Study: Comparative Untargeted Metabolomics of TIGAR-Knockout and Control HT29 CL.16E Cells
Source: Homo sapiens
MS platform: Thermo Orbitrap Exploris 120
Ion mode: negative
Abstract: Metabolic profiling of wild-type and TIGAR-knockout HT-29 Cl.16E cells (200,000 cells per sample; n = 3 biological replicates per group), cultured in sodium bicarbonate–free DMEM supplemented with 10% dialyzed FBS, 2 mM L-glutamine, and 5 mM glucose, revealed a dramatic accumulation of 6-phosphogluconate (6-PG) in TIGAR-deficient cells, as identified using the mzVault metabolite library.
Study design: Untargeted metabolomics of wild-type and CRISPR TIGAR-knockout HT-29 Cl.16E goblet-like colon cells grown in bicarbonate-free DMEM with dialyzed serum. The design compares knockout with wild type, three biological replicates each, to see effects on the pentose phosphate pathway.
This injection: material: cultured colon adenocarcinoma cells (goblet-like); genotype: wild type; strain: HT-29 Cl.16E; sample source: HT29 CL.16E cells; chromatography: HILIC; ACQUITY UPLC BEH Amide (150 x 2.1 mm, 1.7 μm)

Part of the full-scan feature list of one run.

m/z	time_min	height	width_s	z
155.9472	8.19	1.2e6	2	-
112.9611	8.20	1.3e6	4	-
197.0932	8.21	6.5e5	17	-
272.8832	8.22	8.4e5	20	-
166.9837	8.23	1.8e6	25	-
155.9469	8.23	1.4e6	3	-
197.9939	8.24	7.5e5	8	-
198.0327	8.26	7.2e5	4	-
112.0517	8.26	1.3e6	16	-
112.9611	8.26	1.2e6	3	-
155.9470	8.29	1.5e6	2	-
112.9611	8.30	1.2e6	2	-
112.9611	8.32	1.2e6	3	-
194.9058	8.33	3.0e6	3	-
198.0327	8.33	6.3e5	9	-
155.9469	8.35	1.8e6	3	-
95.9802	8.35	1.9e6	6	-
116.9286	8.36	2.2e6	3	-
89.0244	8.36	5.8e5	27	-
212.0751	8.39	6.7e5	68	-
155.9469	8.40	2.9e6	4	-
96.9696	8.40	1.7e6	6	-
78.9590	8.40	1.4e6	4	-
78.9668	8.40	7.8e5	1	-
192.9114	8.40	7.6e5	3	-
164.9550	8.41	2.5e6	3	-
194.9398	8.41	5.9e5	4	-
174.9469	8.42	8.6e5	7	-
121.0139	8.42	6.4e5	4	-
78.9590	8.42	1.3e6	1	-
192.9114	8.42	8.3e5	7	-
234.9137	8.43	1.1e6	7	-
371.8678	8.43	1.0e6	9	1
311.9017	8.44	5.6e5	10	-
174.9551	8.44	1.8e6	1	-
77.9696	8.44	1.7e6	5	-
350.8599	8.44	9.6e5	10	-
372.8652	8.44	7.1e5	9	1
176.8953	8.44	7.1e5	8	-
256.9611	8.44	4.1e6	14	-
272.8832	8.44	3.7e6	11	-
233.9243	8.44	2.7e6	13	-
195.9058	8.44	2.3e6	11	1
166.9837	8.44	1.9e6	5	-
234.9215	8.44	1.8e6	14	-
135.9451	8.44	1.4e6	5	-
294.8883	8.44	1.4e6	10	-
78.9590	8.44	1.1e6	5	-
120.0166	8.44	1.1e6	6	1
286.9120	8.44	1.1e6	10	-
430.8352	8.44	8.9e5	7	1
273.8831	8.44	8.5e5	10	-
508.8127	8.44	6.4e5	6	1
335.9378	8.44	5.4e5	10	-
274.8804	8.44	5.3e5	9	-
95.9802	8.45	4.5e6	6	-
116.9286	8.45	4.2e6	6	-
370.8682	8.45	3.9e6	9	-
310.9021	8.45	2.5e6	12	-
293.8911	8.45	2.1e6	11	-
174.9548	8.45	2.0e6	4	-
78.9669	8.45	1.1e6	14	-
394.9047	8.45	8.4e5	8	1
154.0622	8.45	8.0e5	3	1
236.9528	8.45	7.9e5	10	-
137.9406	8.45	5.5e5	8	-
117.9287	8.45	5.0e5	10	-
258.9579	8.45	4.8e5	12	-
358.9742	8.45	4.8e5	12	1
173.9575	8.45	3.0e6	16	1
96.9696	8.45	1.3e6	6	-
208.9346	8.45	1.1e6	9	-
155.9469	8.46	3.2e6	2	-
334.9385	8.46	2.6e6	11	-
156.9442	8.46	2.4e6	14	-
221.0307	8.46	2.3e6	42	1
202.0788	8.46	1.8e6	12	1
250.9816	8.46	1.1e6	10	-
197.9939	8.46	1.0e6	21	-
134.9731	8.46	5.7e5	9	-
288.9090	8.46	5.2e5	9	-
299.0081	8.46	5.1e5	13	-
91.0221	8.46	5.0e5	13	-
178.9838	8.46	3.1e6	41	1
299.0265	8.46	1.6e6	18	-
203.0866	8.46	6.6e5	6	-
257.9607	8.46	6.1e5	13	1
412.8245	8.47	5.5e5	7	-
95.9802	8.48	3.7e6	2	-
116.9286	8.48	3.4e6	1	-
166.9837	8.48	1.5e6	2	-
112.0517	8.49	1.2e6	8	-
120.0203	8.50	7.3e5	2	-
159.0095	8.50	6.3e5	17	-
116.9286	8.52	2.9e6	4	-
120.0166	8.52	9.6e5	5	1
155.9470	8.53	2.9e6	5	-
174.9550	8.53	1.5e6	1	-
89.0428	8.53	5.1e5	34	-
164.9550	8.53	2.3e6	6	-
121.0138	8.53	5.8e5	4	-
78.9590	8.53	5.7e5	8	-
164.9550	8.54	2.1e6	1	-
95.9802	8.55	3.0e6	9	-
174.9548	8.56	1.3e6	12	-
194.9058	8.58	5.4e6	1	-
155.9469	8.58	2.1e6	7	-
121.0139	8.58	4.9e5	2	-
116.9286	8.59	1.8e6	2	-
135.9451	8.59	6.6e5	2	-
112.9611	8.59	1.5e6	2	-
112.0517	8.59	1.2e6	3	-
313.9310	8.62	4.9e5	21	-
164.9549	8.63	2.1e6	3	-
194.9058	8.63	4.0e6	1	-
112.0517	8.63	1.1e6	9	-
182.9672	8.63	8.1e5	1	-
112.9611	8.64	1.5e6	4	-
197.0932	8.64	5.8e5	16	-
194.9058	8.65	3.4e6	3	-
112.9613	8.66	1.2e6	1	1
164.9550	8.67	1.9e6	5	-
155.9472	8.69	1.2e6	2	-
197.0932	8.70	5.0e5	11	-
194.9058	8.71	2.7e6	2	-
194.9398	8.71	7.6e5	2	-
183.9675	8.72	1.3e6	47	-
173.9575	8.72	1.0e6	2	-
116.9286	8.72	1.4e6	2	-
135.9451	8.72	5.2e5	6	-
194.9398	8.73	6.7e5	1	-
156.9446	8.74	6.9e5	1	-
112.9611	8.75	1.7e6	10	-
173.9575	8.75	9.5e5	1	-
194.9399	8.75	8.0e5	3	-
164.9550	8.75	1.7e6	2	-
178.9837	8.75	1.0e6	1	-
178.9837	8.77	9.7e5	8	-
164.9550	8.78	1.7e6	2	-
112.0517	8.81	1.1e6	8	-
164.9550	8.81	1.6e6	4	-
89.0428	8.81	4.7e5	7	-
116.9285	8.85	1.3e6	1	-
202.0788	8.86	8.9e5	7	-
165.0193	8.90	6.0e5	11	-
194.9058	8.91	1.8e6	3	-
164.9550	8.91	1.4e6	4	-
182.9673	8.94	6.8e5	1	-
112.9611	8.94	1.6e6	13	-
160.9114	8.94	5.3e5	12	-
116.9286	8.95	1.5e6	6	-
178.9837	8.96	7.3e5	8	-
95.9802	8.96	1.7e6	3	-
194.9058	8.97	1.7e6	2	-
112.0517	8.98	7.8e5	6	-
194.9398	8.98	6.1e5	2	-
154.9474	8.99	4.9e6	5	-
137.9406	8.99	5.5e5	4	-
93.0094	9.02	4.9e5	18	-
116.9286	9.03	1.7e6	6	-
121.0295	9.03	6.4e5	7	-
137.9406	9.03	7.2e5	3	-
160.9114	9.03	7.0e5	5	-
85.0295	9.04	6.1e5	19	-
256.2363	9.05	1.5e6	15	-
158.9117	9.05	7.6e5	2	-
284.2676	9.05	5.2e5	14	-
227.2017	9.07	5.7e5	15	-
194.9399	9.07	5.0e5	5	-
283.2643	9.08	2.1e6	15	-
281.2487	9.08	3.3e6	16	1
158.9118	9.08	8.6e5	1	-
241.2173	9.08	5.9e5	14	1
135.9451	9.08	2.3e6	1	-
112.9611	9.09	1.4e6	6	-
137.9406	9.09	9.1e5	3	-
137.9406	9.12	1.4e6	2	-
178.9837	9.12	7.4e5	2	-
196.9943	9.13	2.3e6	6	-
135.9451	9.13	3.9e6	3	-
162.9579	9.14	2.4e6	3	-
194.9058	9.14	2.0e6	10	-
96.9774	9.14	9.0e5	15	-
112.0517	9.14	7.1e5	6	-
194.9399	9.14	4.8e5	11	-
159.0095	9.15	9.1e5	37	-
134.9731	9.15	5.6e5	42	-
194.9058	9.17	2.0e6	10	-
178.9837	9.17	9.2e5	3	-
154.9474	9.17	4.9e6	6	-
135.9451	9.17	5.0e6	2	-
154.9474	9.19	5.2e6	1	-
154.9474	9.22	5.4e6	8	-
178.9837	9.22	1.0e6	4	-
95.9761	9.22	6.0e5	4	-
196.9943	9.22	3.3e6	14	-
112.9611	9.22	1.3e6	5	-
155.9470	9.22	7.1e5	27	-
112.9611	9.24	1.3e6	39	-
183.9675	9.24	9.7e5	2	1
178.9837	9.25	1.0e6	16	-
202.0788	9.26	1.1e6	14	-
183.9675	9.29	9.0e5	7	-
117.9287	9.29	5.4e5	15	-
165.0193	9.29	1.3e6	17	-
154.9474	9.33	4.4e6	2	-
160.9117	9.36	1.4e6	1	-
95.9761	9.36	8.3e5	9	-
202.0788	9.36	8.4e5	3	-
165.0193	9.38	1.3e6	12	-
183.9675	9.39	6.9e5	2	-
160.9114	9.41	1.6e6	23	-
154.9474	9.42	3.4e6	4	-
95.9761	9.42	9.0e5	7	-
183.9674	9.42	8.0e5	1	-
117.9287	9.45	5.7e5	5	-
183.9675	9.48	8.1e5	4	-
154.9474	9.49	3.5e6	3	-
196.9943	9.49	2.1e6	14	-
160.9114	9.50	1.7e6	4	-
154.9474	9.53	3.1e6	7	-
160.9115	9.57	1.6e6	2	-
160.9114	9.58	1.7e6	2	-
109.9421	9.59	6.7e5	27	-
160.9115	9.62	1.6e6	2	-
160.9115	9.63	1.6e6	4	-
119.0170	9.64	5.7e6	4	-
154.9474	9.72	2.9e6	5	-
165.0193	9.74	1.5e6	13	-
196.9943	9.77	1.8e6	5	-
160.9114	9.77	1.6e6	1	-
196.9943	9.82	1.6e6	3	-
196.9943	9.84	1.7e6	2	-
160.9115	9.87	1.8e6	5	-
196.9943	9.87	1.7e6	2	-
95.9761	9.87	8.2e5	5	-
160.9114	9.92	1.6e6	3	-
112.9611	9.92	9.6e5	6	-
160.9114	9.96	1.6e6	2	-
